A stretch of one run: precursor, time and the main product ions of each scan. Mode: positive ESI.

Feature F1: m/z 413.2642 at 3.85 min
```
157.083 = 0.09
229.141 = 1.00
230.144 = 0.34
231.146 = 0.07
233.084 = 0.05
251.120 = 0.07
405.272 = 0.07
```

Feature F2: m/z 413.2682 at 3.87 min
```
229.142 = 1.00
230.145 = 0.27
233.078 = 0.16
233.112 = 0.08
255.080 = 0.08
371.677 = 0.09
374.397 = 0.08
413.264 = 0.08
```

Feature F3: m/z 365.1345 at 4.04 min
```
182.189 = 1.00
183.148 = 0.21
183.190 = 0.10
185.113 = 0.13
202.922 = 0.07
205.086 = 0.05
289.070 = 0.07
307.106 = 0.04
349.091 = 0.06
365.140 = 0.08
```

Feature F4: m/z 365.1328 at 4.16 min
```
156.137 = 0.75
157.141 = 0.10
166.945 = 0.06
180.012 = 0.06
182.190 = 0.59
183.149 = 1.00
183.189 = 0.13
184.153 = 0.12
185.155 = 0.08
205.132 = 0.11
```

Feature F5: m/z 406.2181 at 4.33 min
```
188.106 = 0.12
224.101 = 0.08
232.128 = 0.14
247.046 = 0.08
276.155 = 0.08
337.104 = 0.09
382.930 = 0.08
395.221 = 0.08
395.731 = 0.08
406.217 = 1.00
```

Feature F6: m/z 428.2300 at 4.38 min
```
133.096 = 0.10
188.102 = 0.07
210.117 = 0.11
232.126 = 0.11
233.072 = 0.10
248.141 = 0.07
362.960 = 0.08
417.240 = 0.10
418.241 = 0.12
428.229 = 1.00
```

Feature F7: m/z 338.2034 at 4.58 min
```
157.079 = 0.62
199.189 = 0.56
211.988 = 0.54
216.995 = 0.58
249.146 = 0.53
260.176 = 0.54
293.173 = 0.61
322.171 = 0.67
336.076 = 1.00
338.201 = 0.95
```

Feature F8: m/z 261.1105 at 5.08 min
```
144.077 = 0.06
151.114 = 0.05
159.027 = 0.06
177.091 = 0.06
190.967 = 0.06
219.050 = 0.06
232.211 = 0.06
235.139 = 0.06
241.133 = 0.06
261.110 = 1.00
```

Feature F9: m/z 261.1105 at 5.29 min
```
98.975 = 0.05
158.995 = 0.03
161.059 = 0.03
196.933 = 0.04
199.142 = 0.03
259.131 = 0.04
259.206 = 0.05
261.110 = 1.00
```

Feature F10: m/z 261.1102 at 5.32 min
```
105.032 = 0.05
110.107 = 0.06
137.099 = 0.05
193.905 = 0.06
198.994 = 0.08
223.021 = 0.04
231.146 = 0.06
234.128 = 0.06
241.102 = 0.05
261.110 = 1.00
```

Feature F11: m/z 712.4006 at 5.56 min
```
337.252 = 0.45
412.287 = 0.49
430.293 = 0.34
448.307 = 0.62
466.317 = 0.65
488.296 = 1.00
489.297 = 0.47
676.374 = 0.37
694.387 = 0.37
712.393 = 0.35
```

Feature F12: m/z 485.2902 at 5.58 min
```
337.251 = 0.34
412.284 = 1.00
413.277 = 0.25
430.294 = 0.61
431.297 = 0.20
448.304 = 0.39
466.315 = 0.81
467.322 = 0.31
470.286 = 0.41
485.290 = 0.58
```

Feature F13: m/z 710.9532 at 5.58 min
```
337.253 = 0.39
412.284 = 0.82
413.283 = 0.32
430.295 = 0.61
448.305 = 0.31
466.318 = 1.00
467.322 = 0.42
488.300 = 0.93
489.299 = 0.49
694.383 = 0.34
```

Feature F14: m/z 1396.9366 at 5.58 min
```
412.283 = 0.23
430.293 = 0.57
431.294 = 0.29
448.304 = 0.51
449.307 = 0.16
466.316 = 1.00
467.316 = 0.28
931.624 = 0.82
932.626 = 0.52
933.627 = 0.14
```

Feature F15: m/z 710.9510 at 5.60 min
```
337.254 = 0.33
412.285 = 0.81
413.289 = 0.34
430.293 = 0.36
466.314 = 0.81
488.293 = 1.00
489.298 = 0.34
658.365 = 0.22
676.386 = 0.20
694.388 = 0.22
```

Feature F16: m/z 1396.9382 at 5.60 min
```
412.286 = 0.24
430.294 = 0.61
431.299 = 0.12
448.304 = 0.33
449.306 = 0.12
466.316 = 1.00
467.321 = 0.42
931.623 = 0.80
932.630 = 0.55
933.628 = 0.15
```

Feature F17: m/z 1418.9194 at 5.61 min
```
430.295 = 0.08
448.307 = 0.11
466.316 = 0.07
467.314 = 0.07
488.297 = 1.00
489.298 = 0.40
953.605 = 0.56
954.615 = 0.36
955.596 = 0.15
1418.914 = 0.07
```

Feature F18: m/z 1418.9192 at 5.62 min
```
412.286 = 0.05
466.312 = 0.15
467.322 = 0.04
488.297 = 1.00
489.301 = 0.35
490.305 = 0.06
953.602 = 0.42
954.602 = 0.31
955.601 = 0.15
956.589 = 0.05
```

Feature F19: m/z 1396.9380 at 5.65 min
```
412.282 = 0.26
430.295 = 0.50
431.296 = 0.18
448.306 = 0.46
449.307 = 0.18
466.316 = 1.00
467.318 = 0.23
931.624 = 0.79
932.625 = 0.37
933.629 = 0.14
```

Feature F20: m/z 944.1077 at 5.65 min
```
412.284 = 0.51
413.290 = 0.13
430.294 = 0.58
431.298 = 0.15
448.304 = 0.34
466.316 = 1.00
467.318 = 0.22
483.339 = 0.11
931.621 = 0.31
932.622 = 0.10
```

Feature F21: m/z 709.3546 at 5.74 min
```
261.080 = 0.47
357.091 = 0.56
375.101 = 0.72
393.111 = 0.83
483.205 = 0.62
484.209 = 0.61
541.162 = 0.51
597.231 = 0.57
653.289 = 1.00
709.353 = 0.49
```

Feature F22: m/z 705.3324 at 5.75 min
```
261.081 = 0.34
279.089 = 0.36
297.102 = 0.30
357.093 = 0.23
375.102 = 0.15
393.114 = 0.22
483.205 = 1.00
484.207 = 0.25
541.164 = 0.21
653.291 = 0.24
```

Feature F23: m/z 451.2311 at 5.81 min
```
132.100 = 0.08
223.122 = 0.09
261.142 = 0.10
262.200 = 0.08
321.090 = 0.08
343.204 = 0.08
395.172 = 0.13
405.218 = 0.08
413.291 = 0.10
451.228 = 1.00
```

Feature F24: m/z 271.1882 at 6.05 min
```
111.985 = 0.08
151.077 = 0.08
153.087 = 0.08
185.093 = 0.08
251.207 = 0.13
259.105 = 0.11
269.053 = 0.08
269.171 = 0.12
269.213 = 0.07
271.187 = 1.00
```

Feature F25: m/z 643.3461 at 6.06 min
```
311.182 = 0.02
333.167 = 1.00
334.169 = 0.19
335.182 = 0.14
336.185 = 0.05
```

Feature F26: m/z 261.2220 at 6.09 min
```
96.860 = 0.09
136.089 = 0.14
149.097 = 0.08
162.093 = 0.07
175.075 = 0.07
177.059 = 0.11
219.175 = 0.08
245.193 = 0.07
259.159 = 0.12
261.220 = 1.00
```

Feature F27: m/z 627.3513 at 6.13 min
```
198.129 = 0.09
255.119 = 0.10
317.173 = 0.40
318.177 = 0.09
319.172 = 0.09
333.167 = 1.00
334.173 = 0.28
335.179 = 0.09
618.722 = 0.09
625.353 = 0.10
```

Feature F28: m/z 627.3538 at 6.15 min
```
209.116 = 0.09
243.141 = 0.08
317.136 = 0.10
317.169 = 0.19
317.229 = 0.09
318.177 = 0.08
321.111 = 0.08
333.167 = 1.00
334.171 = 0.36
625.349 = 0.07
```

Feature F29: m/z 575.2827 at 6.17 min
```
263.129 = 0.09
263.165 = 0.12
263.192 = 0.12
267.194 = 0.11
311.176 = 0.08
333.167 = 1.00
334.169 = 0.18
351.127 = 0.11
417.330 = 0.09
575.275 = 0.13
```

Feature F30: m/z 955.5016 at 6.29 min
```
297.091 = 0.23
315.102 = 0.14
353.155 = 0.20
355.147 = 0.13
371.163 = 0.68
645.320 = 1.00
646.322 = 0.46
647.325 = 0.18
659.307 = 0.09
660.303 = 0.09
```

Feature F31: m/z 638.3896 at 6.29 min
```
209.116 = 0.07
237.112 = 0.21
238.116 = 0.03
255.122 = 0.08
293.176 = 0.03
311.185 = 0.42
312.189 = 0.07
333.167 = 1.00
```

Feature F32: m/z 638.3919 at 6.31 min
```
209.116 = 0.04
237.112 = 0.15
238.117 = 0.03
255.123 = 0.14
293.176 = 0.05
311.186 = 0.39
312.190 = 0.09
331.149 = 0.04
331.184 = 0.04
333.167 = 1.00
```

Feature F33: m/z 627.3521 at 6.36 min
```
315.162 = 0.14
317.171 = 0.16
318.175 = 0.09
321.176 = 0.09
333.166 = 1.00
334.171 = 0.11
335.180 = 0.12
337.108 = 0.08
382.230 = 0.07
625.309 = 0.05
```

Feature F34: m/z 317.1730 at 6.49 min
```
161.000 = 0.08
161.138 = 0.07
175.054 = 0.06
175.080 = 0.06
196.172 = 0.06
263.227 = 0.06
298.279 = 0.09
299.296 = 0.06
315.158 = 0.17
317.172 = 1.00
```

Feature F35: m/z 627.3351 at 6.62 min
```
277.099 = 0.09
311.260 = 0.09
316.152 = 0.09
317.171 = 0.25
331.184 = 0.11
333.168 = 1.00
334.169 = 0.31
335.181 = 0.59
336.184 = 0.33
351.138 = 0.09
```

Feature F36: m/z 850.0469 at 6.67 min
```
135.078 = 0.21
415.212 = 0.11
416.215 = 0.10
417.212 = 0.05
432.236 = 0.07
433.240 = 0.08
437.193 = 1.00
438.197 = 0.37
439.198 = 0.11
808.003 = 0.08
```

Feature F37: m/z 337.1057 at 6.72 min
```
147.120 = 0.02
163.024 = 0.02
187.112 = 0.02
214.107 = 0.02
219.145 = 0.02
293.174 = 0.04
296.125 = 0.02
317.173 = 0.06
335.183 = 0.27
337.104 = 1.00
```

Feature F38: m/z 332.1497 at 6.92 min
```
105.032 = 0.13
149.060 = 1.00
150.062 = 0.18
161.092 = 0.04
187.013 = 0.03
187.054 = 0.04
269.196 = 0.04
269.273 = 0.04
295.177 = 0.04
311.126 = 0.04
```

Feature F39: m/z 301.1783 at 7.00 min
```
135.118 = 0.05
156.059 = 0.04
171.079 = 0.03
189.057 = 0.03
268.183 = 0.04
299.118 = 0.05
299.162 = 0.06
299.218 = 0.10
299.273 = 0.04
301.177 = 1.00
```

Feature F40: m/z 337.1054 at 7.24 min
```
122.091 = 0.04
156.974 = 0.04
164.113 = 0.04
166.122 = 0.04
181.032 = 0.04
293.174 = 0.08
319.226 = 0.05
320.295 = 0.08
335.213 = 0.11
337.104 = 1.00
```

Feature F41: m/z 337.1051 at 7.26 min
```
101.028 = 0.04
174.983 = 0.04
235.170 = 0.04
277.144 = 0.04
285.252 = 0.04
319.218 = 0.04
320.296 = 0.11
321.241 = 0.04
335.209 = 0.10
337.104 = 1.00
```

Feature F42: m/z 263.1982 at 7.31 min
```
98.095 = 0.84
126.089 = 0.68
178.157 = 0.81
190.978 = 0.53
209.112 = 0.88
219.171 = 0.55
224.195 = 0.63
261.109 = 0.93
261.217 = 0.87
263.199 = 1.00
```

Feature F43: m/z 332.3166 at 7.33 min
```
123.119 = 0.07
149.057 = 0.31
149.095 = 0.08
161.072 = 0.08
196.119 = 0.07
277.263 = 0.07
284.293 = 0.31
287.102 = 0.08
290.154 = 0.07
332.315 = 1.00
```

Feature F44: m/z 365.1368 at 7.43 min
```
147.086 = 0.05
194.934 = 0.05
223.839 = 0.06
268.179 = 0.05
275.196 = 0.04
327.057 = 0.05
345.108 = 0.05
351.231 = 0.05
363.292 = 0.08
365.135 = 1.00
```

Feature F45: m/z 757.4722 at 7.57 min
```
95.081 = 0.06
177.119 = 0.04
184.073 = 0.05
337.176 = 0.07
484.276 = 0.06
487.226 = 0.06
753.507 = 0.05
754.532 = 0.08
755.437 = 0.04
757.469 = 1.00
```

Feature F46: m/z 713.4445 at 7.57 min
```
324.291 = 0.04
362.233 = 0.05
365.133 = 0.04
367.245 = 0.04
403.246 = 0.03
443.243 = 0.05
709.508 = 0.03
713.444 = 1.00
```

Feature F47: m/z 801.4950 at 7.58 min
```
184.074 = 0.06
191.115 = 0.08
605.403 = 0.07
615.297 = 0.05
797.549 = 0.05
801.494 = 1.00
```

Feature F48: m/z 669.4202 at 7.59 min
```
244.125 = 0.01
313.175 = 0.01
337.108 = 0.01
365.128 = 0.01
366.136 = 0.01
367.186 = 0.02
376.249 = 0.01
665.456 = 0.01
666.499 = 0.01
669.419 = 1.00
```

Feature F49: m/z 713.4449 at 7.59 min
```
62.920 = 0.02
184.074 = 0.02
295.137 = 0.02
337.102 = 0.02
365.139 = 0.02
419.189 = 0.02
541.204 = 0.02
655.693 = 0.02
709.487 = 0.03
713.443 = 1.00
```

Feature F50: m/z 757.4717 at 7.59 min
```
296.194 = 0.03
351.191 = 0.02
365.142 = 0.02
367.169 = 0.02
421.288 = 0.02
656.676 = 0.03
753.525 = 0.04
757.470 = 1.00
```

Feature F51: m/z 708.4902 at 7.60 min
```
134.087 = 0.08
147.076 = 0.13
177.127 = 0.10
266.242 = 0.11
277.221 = 0.14
365.135 = 1.00
366.136 = 0.21
367.143 = 0.13
392.237 = 0.08
708.490 = 0.78
```

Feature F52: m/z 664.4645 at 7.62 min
```
133.086 = 0.05
147.081 = 0.13
214.113 = 0.06
221.139 = 0.07
231.176 = 0.05
233.189 = 0.17
277.214 = 0.07
365.137 = 0.15
647.439 = 0.15
664.461 = 1.00
```

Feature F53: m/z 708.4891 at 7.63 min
```
121.073 = 0.06
133.083 = 0.07
233.189 = 0.08
277.216 = 0.07
295.144 = 0.05
365.136 = 1.00
366.138 = 0.27
367.144 = 0.08
691.460 = 0.06
708.487 = 0.37
```

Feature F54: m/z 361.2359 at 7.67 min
```
105.032 = 0.08
153.077 = 0.03
156.061 = 0.03
163.075 = 0.28
165.089 = 0.03
305.215 = 0.04
325.259 = 0.04
333.209 = 0.03
336.192 = 0.04
361.234 = 1.00
```

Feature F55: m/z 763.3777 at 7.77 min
```
143.033 = 0.07
295.215 = 0.07
321.138 = 0.15
337.112 = 0.09
365.135 = 0.19
366.138 = 0.14
419.181 = 0.13
421.233 = 1.00
422.233 = 0.13
423.237 = 0.09
```

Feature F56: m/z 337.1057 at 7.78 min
```
147.116 = 0.10
175.069 = 0.11
275.244 = 0.12
293.178 = 0.10
314.150 = 0.08
333.169 = 0.11
335.176 = 0.14
335.206 = 0.15
335.245 = 0.12
337.103 = 1.00
```

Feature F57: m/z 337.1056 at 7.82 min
```
96.901 = 0.06
129.052 = 0.09
187.169 = 0.06
255.161 = 0.06
263.237 = 0.07
281.266 = 0.08
335.124 = 0.53
335.188 = 0.12
335.252 = 0.06
337.105 = 1.00
```

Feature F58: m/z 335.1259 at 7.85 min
```
133.100 = 0.10
151.154 = 0.09
289.137 = 0.11
293.174 = 0.11
318.242 = 0.12
333.167 = 0.36
333.238 = 0.15
333.279 = 0.13
333.316 = 0.11
335.124 = 1.00
```

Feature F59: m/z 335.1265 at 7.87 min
```
119.086 = 0.14
142.123 = 0.05
179.060 = 0.05
197.106 = 0.05
245.230 = 0.08
261.177 = 0.05
280.267 = 0.06
301.126 = 0.05
333.170 = 0.26
335.126 = 1.00
```

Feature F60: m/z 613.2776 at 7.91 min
```
301.140 = 0.27
302.148 = 0.08
333.166 = 0.47
334.171 = 0.09
335.125 = 1.00
336.129 = 0.28
337.106 = 0.54
338.109 = 0.08
339.108 = 0.07
611.376 = 0.07
```

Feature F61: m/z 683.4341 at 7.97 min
```
146.984 = 0.07
184.077 = 0.11
228.009 = 0.07
283.230 = 0.07
335.186 = 0.08
378.115 = 0.08
403.242 = 0.07
459.228 = 0.07
477.655 = 0.08
683.435 = 1.00
```

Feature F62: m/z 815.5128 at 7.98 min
```
147.119 = 0.09
184.073 = 0.16
292.240 = 0.07
305.246 = 0.08
423.147 = 0.09
461.802 = 0.08
502.257 = 0.08
537.387 = 0.10
583.222 = 0.09
815.514 = 1.00
```

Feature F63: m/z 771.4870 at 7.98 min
```
207.134 = 0.06
345.176 = 0.04
351.203 = 0.04
403.188 = 0.06
419.197 = 0.08
492.285 = 0.06
517.274 = 0.04
645.420 = 0.06
771.485 = 1.00
```

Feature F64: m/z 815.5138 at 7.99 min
```
184.070 = 0.06
239.235 = 0.04
338.182 = 0.06
419.181 = 0.07
535.297 = 0.05
537.267 = 0.06
539.299 = 0.07
670.379 = 0.05
811.558 = 0.04
815.511 = 1.00
```

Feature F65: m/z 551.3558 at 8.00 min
```
152.104 = 0.07
201.099 = 0.07
217.129 = 0.07
283.223 = 0.24
301.142 = 0.19
302.136 = 0.11
345.239 = 0.13
353.215 = 0.08
549.318 = 0.08
551.353 = 1.00
```

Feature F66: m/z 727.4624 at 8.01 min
```
149.070 = 0.02
283.229 = 0.02
333.164 = 0.02
334.166 = 0.02
337.101 = 0.02
413.139 = 0.02
415.207 = 0.02
417.659 = 0.02
724.510 = 0.02
727.459 = 1.00
```

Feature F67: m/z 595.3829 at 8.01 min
```
170.090 = 0.05
184.070 = 0.06
259.115 = 0.05
301.135 = 0.11
315.229 = 0.06
327.227 = 0.05
333.168 = 0.07
337.102 = 0.08
338.109 = 0.09
595.379 = 1.00
```

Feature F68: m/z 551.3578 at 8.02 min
```
156.078 = 0.04
239.203 = 0.04
248.034 = 0.04
283.226 = 0.17
301.143 = 0.04
354.705 = 0.04
433.814 = 0.04
436.232 = 0.04
493.377 = 0.04
551.354 = 1.00
```

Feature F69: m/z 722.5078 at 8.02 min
```
133.086 = 0.15
163.105 = 0.15
168.989 = 0.15
184.982 = 0.14
247.201 = 0.19
291.238 = 0.17
337.102 = 0.21
705.474 = 0.19
719.506 = 0.15
722.506 = 1.00
```

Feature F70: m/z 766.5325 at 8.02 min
```
80.962 = 0.11
117.013 = 0.11
133.085 = 0.18
159.122 = 0.12
255.173 = 0.12
371.244 = 0.11
375.257 = 0.08
531.916 = 0.11
749.493 = 0.11
766.530 = 1.00
```

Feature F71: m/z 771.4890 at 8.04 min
```
315.184 = 0.03
373.201 = 0.02
395.200 = 0.03
541.851 = 0.02
591.558 = 0.03
662.585 = 0.02
683.423 = 0.02
755.486 = 0.02
767.529 = 0.03
771.484 = 1.00
```

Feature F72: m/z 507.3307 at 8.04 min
```
171.062 = 0.06
184.073 = 0.09
209.195 = 0.09
296.232 = 0.07
299.198 = 0.06
301.141 = 0.41
301.214 = 0.11
302.144 = 0.08
405.270 = 0.06
507.329 = 1.00
```

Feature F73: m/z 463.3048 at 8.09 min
```
186.084 = 0.04
199.089 = 0.04
209.188 = 0.13
256.173 = 0.04
306.177 = 0.04
337.159 = 0.05
356.269 = 0.04
377.199 = 0.03
460.443 = 0.03
463.303 = 1.00
```

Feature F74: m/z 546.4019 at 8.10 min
```
133.086 = 0.25
247.204 = 0.31
291.231 = 0.18
337.103 = 0.18
339.186 = 0.15
403.236 = 0.30
529.372 = 1.00
530.376 = 0.33
531.379 = 0.16
546.401 = 0.67
```

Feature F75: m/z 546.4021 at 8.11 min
```
121.066 = 0.16
133.086 = 0.16
147.083 = 0.09
247.206 = 0.07
403.230 = 0.17
465.240 = 0.07
529.371 = 0.47
530.373 = 0.33
531.381 = 0.13
546.398 = 1.00
```

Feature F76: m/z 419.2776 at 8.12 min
```
111.081 = 0.03
125.098 = 0.02
209.190 = 1.00
210.193 = 0.18
211.195 = 0.04
419.276 = 0.53
```

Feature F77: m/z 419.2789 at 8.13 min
```
111.080 = 0.02
153.126 = 0.02
209.190 = 1.00
210.193 = 0.20
211.195 = 0.02
419.277 = 0.49
```

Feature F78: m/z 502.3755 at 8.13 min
```
209.189 = 0.48
231.172 = 0.16
247.205 = 0.20
291.231 = 0.26
293.172 = 0.41
294.176 = 0.20
359.206 = 0.70
485.344 = 1.00
486.348 = 0.70
502.373 = 0.89
```

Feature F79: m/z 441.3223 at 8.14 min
```
121.067 = 0.05
209.191 = 0.09
231.173 = 1.00
232.174 = 0.16
235.206 = 0.04
249.181 = 0.17
291.232 = 0.06
292.233 = 0.04
315.179 = 0.27
316.183 = 0.05
```

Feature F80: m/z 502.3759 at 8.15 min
```
165.090 = 0.14
209.190 = 0.22
291.233 = 0.17
293.173 = 1.00
294.176 = 0.13
359.207 = 0.32
360.206 = 0.16
485.348 = 0.81
486.351 = 0.36
502.374 = 0.38
```

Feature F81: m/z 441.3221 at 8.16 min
```
121.063 = 0.22
165.090 = 0.17
209.189 = 0.18
231.171 = 0.69
232.178 = 0.21
249.183 = 0.20
291.232 = 0.23
315.181 = 1.00
316.188 = 0.21
441.317 = 0.23
```

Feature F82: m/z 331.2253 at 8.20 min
```
53.014 = 0.08
99.044 = 0.17
149.058 = 0.13
220.102 = 0.14
240.269 = 0.11
266.076 = 0.08
293.170 = 0.10
297.255 = 0.09
329.244 = 0.09
331.224 = 1.00
```

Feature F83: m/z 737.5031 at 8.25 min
```
333.161 = 0.03
337.098 = 0.03
358.359 = 0.03
375.255 = 0.06
401.232 = 0.04
428.248 = 0.04
479.256 = 0.04
608.436 = 0.04
733.542 = 0.04
737.498 = 1.00
```

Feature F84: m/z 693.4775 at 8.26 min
```
135.090 = 0.05
353.199 = 0.04
357.229 = 0.07
369.204 = 0.05
375.249 = 0.05
379.210 = 0.07
405.194 = 0.05
649.905 = 0.06
691.528 = 0.05
693.474 = 1.00
```

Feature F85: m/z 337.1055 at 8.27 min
```
293.172 = 0.08
307.227 = 0.06
317.170 = 0.06
319.213 = 0.07
319.274 = 0.07
335.120 = 0.06
335.175 = 0.20
335.254 = 0.06
335.282 = 0.07
337.104 = 1.00
```

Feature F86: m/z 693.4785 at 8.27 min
```
134.089 = 0.05
375.261 = 0.03
379.208 = 0.05
385.212 = 0.06
392.182 = 0.04
394.331 = 0.04
398.225 = 0.03
421.219 = 0.04
528.418 = 0.05
693.475 = 1.00
```

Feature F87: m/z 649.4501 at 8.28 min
```
255.005 = 0.04
311.216 = 0.03
337.106 = 0.20
338.106 = 0.03
341.133 = 0.04
371.264 = 0.03
375.253 = 0.04
397.223 = 0.05
633.447 = 0.04
649.450 = 1.00
```

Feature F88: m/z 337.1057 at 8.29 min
```
123.084 = 0.08
131.109 = 0.07
145.105 = 0.09
193.116 = 0.07
201.163 = 0.06
207.102 = 0.06
321.271 = 0.10
335.128 = 0.09
335.229 = 0.12
337.104 = 1.00
```

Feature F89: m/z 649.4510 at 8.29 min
```
243.121 = 0.04
308.263 = 0.04
323.257 = 0.05
333.163 = 0.07
337.103 = 0.13
340.013 = 0.05
380.218 = 0.04
383.265 = 0.04
647.485 = 0.05
649.448 = 1.00
```

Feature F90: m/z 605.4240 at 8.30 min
```
244.178 = 0.05
294.290 = 0.05
311.255 = 0.06
316.258 = 0.05
321.239 = 0.07
323.255 = 0.07
333.161 = 0.06
337.108 = 0.12
365.134 = 0.05
605.423 = 1.00
```

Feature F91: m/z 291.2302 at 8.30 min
```
122.094 = 0.29
126.088 = 0.39
147.044 = 0.30
148.117 = 0.37
149.132 = 0.26
262.256 = 0.29
267.873 = 0.24
289.177 = 0.25
289.210 = 0.29
291.231 = 1.00
```

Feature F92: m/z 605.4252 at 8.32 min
```
250.125 = 0.05
309.204 = 0.08
313.206 = 0.04
321.235 = 0.06
322.238 = 0.05
323.253 = 0.08
460.235 = 0.06
587.408 = 0.06
589.406 = 0.05
605.424 = 1.00
```

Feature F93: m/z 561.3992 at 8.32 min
```
261.222 = 0.07
291.224 = 0.06
294.280 = 0.05
309.277 = 0.08
323.256 = 0.07
337.105 = 0.08
337.184 = 0.05
341.195 = 0.05
357.244 = 0.06
561.396 = 1.00
```

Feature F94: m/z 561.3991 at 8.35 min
```
209.188 = 0.07
223.208 = 0.05
245.186 = 0.06
323.244 = 0.05
333.163 = 0.05
337.100 = 0.06
339.180 = 0.12
543.380 = 0.11
559.349 = 0.06
561.398 = 1.00
```

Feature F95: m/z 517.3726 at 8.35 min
```
223.205 = 0.14
224.205 = 0.08
293.175 = 0.16
293.243 = 0.25
294.276 = 0.10
295.288 = 0.07
299.170 = 0.06
309.273 = 0.06
515.230 = 0.08
517.370 = 1.00
```

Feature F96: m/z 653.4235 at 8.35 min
```
264.204 = 0.09
304.132 = 0.10
314.231 = 0.09
337.099 = 0.19
350.199 = 0.09
367.201 = 0.09
444.739 = 0.10
562.681 = 0.09
650.452 = 0.09
653.420 = 1.00
```

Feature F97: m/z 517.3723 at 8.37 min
```
223.206 = 0.15
293.173 = 0.12
293.198 = 0.09
293.246 = 0.38
294.250 = 0.12
294.277 = 0.15
295.224 = 0.13
295.282 = 0.16
309.275 = 0.09
517.371 = 1.00
```

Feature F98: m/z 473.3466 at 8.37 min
```
153.135 = 0.05
223.207 = 0.16
224.205 = 0.05
245.187 = 0.16
249.181 = 0.16
251.200 = 0.11
253.213 = 0.06
285.278 = 0.06
315.181 = 0.07
473.344 = 1.00
```

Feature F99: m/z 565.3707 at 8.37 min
```
97.105 = 0.05
243.147 = 0.05
253.191 = 0.05
255.182 = 0.05
325.194 = 0.10
341.208 = 0.08
345.232 = 0.06
562.409 = 0.06
563.365 = 0.06
565.369 = 1.00
```

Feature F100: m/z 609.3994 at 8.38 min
```
199.098 = 0.07
223.207 = 0.10
309.275 = 0.08
321.241 = 0.09
323.215 = 0.09
337.096 = 0.12
385.316 = 0.10
385.799 = 0.08
389.274 = 0.08
609.397 = 1.00
```

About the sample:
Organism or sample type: Tunicata
Acquired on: Bruker Maxis qTOF
Preparation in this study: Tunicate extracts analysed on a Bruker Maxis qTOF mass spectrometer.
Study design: Extracts of South African tunicates were profiled by LC-MS/MS for molecular networking. The runs are individual collected specimens with no designed comparison.
This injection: setting: South Africa marine collection; material: tunicate extract; method: Bruker Maxis qTOF
Project: South African Tunicate Collection
Tags: Tunicates
